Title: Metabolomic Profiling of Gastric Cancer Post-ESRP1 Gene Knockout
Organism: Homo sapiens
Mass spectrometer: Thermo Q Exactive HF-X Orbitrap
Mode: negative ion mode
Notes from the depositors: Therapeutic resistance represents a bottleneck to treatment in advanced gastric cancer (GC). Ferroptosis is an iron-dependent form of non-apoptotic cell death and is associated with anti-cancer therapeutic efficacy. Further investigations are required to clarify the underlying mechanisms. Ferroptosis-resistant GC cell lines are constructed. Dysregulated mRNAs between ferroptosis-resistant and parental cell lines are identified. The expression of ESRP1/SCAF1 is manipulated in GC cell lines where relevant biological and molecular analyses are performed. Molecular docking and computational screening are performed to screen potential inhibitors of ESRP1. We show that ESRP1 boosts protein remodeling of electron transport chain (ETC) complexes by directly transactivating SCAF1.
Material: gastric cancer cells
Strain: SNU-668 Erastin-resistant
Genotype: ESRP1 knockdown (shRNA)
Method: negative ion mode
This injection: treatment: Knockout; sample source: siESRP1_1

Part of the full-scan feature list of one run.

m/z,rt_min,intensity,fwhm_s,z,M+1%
332.8454,0.56,1.9e6,10,-,-
276.8841,0.56,1.9e6,5,-,-
251.9888,0.56,1.6e6,4,-,-
350.8163,0.56,1.4e6,10,-,-
197.9698,0.56,1.1e6,5,-,-
200.0559,0.56,1.1e6,5,-,-
96.9722,0.56,1.0e6,7,-,-
164.0112,0.56,8.2e5,4,-,-
292.8583,0.56,7.5e5,11,-,-
390.8042,0.56,6.9e5,7,-,-
274.8396,0.56,6.8e5,8,-,-
129.0183,0.56,6.8e5,6,-,-
470.7754,0.56,5.3e5,4,-,-
334.0072,0.56,3.9e5,3,-,-
132.0573,0.56,3.1e5,4,-,-
135.8938,0.57,1.6e6,3,-,-
410.8193,0.57,1.4e6,5,-,-
394.8454,0.57,1.2e6,4,-,-
472.8194,0.57,7.5e5,5,-,-
160.0607,0.57,7.4e5,3,-,-
231.0984,0.57,7.3e5,5,-,-
316.0119,0.57,6.8e5,5,-,-
188.0558,0.57,6.4e5,4,-,-
256.8764,0.57,6.4e5,7,-,-
199.0718,0.57,5.7e5,7,-,-
468.7778,0.57,5.6e5,4,-,-
312.9732,0.57,5.4e5,13,-,-
396.8424,0.57,5.2e5,5,-,-
452.8037,0.57,4.8e5,4,-,-
288.1200,0.57,4.3e5,5,-,-
136.8907,0.58,3.7e6,4,-,-
314.9052,0.58,3.6e6,3,-,-
130.0500,0.58,2.6e6,4,-,-
198.9173,0.58,2.5e6,5,-,-
96.9871,0.58,1.7e6,3,-,-
155.8647,0.58,1.6e6,6,-,-
354.0720,0.58,1.4e6,3,-,-
456.8459,0.58,1.2e6,3,-,-
244.0224,0.58,1.1e6,4,-,-
252.9049,0.58,1.0e6,6,-,-
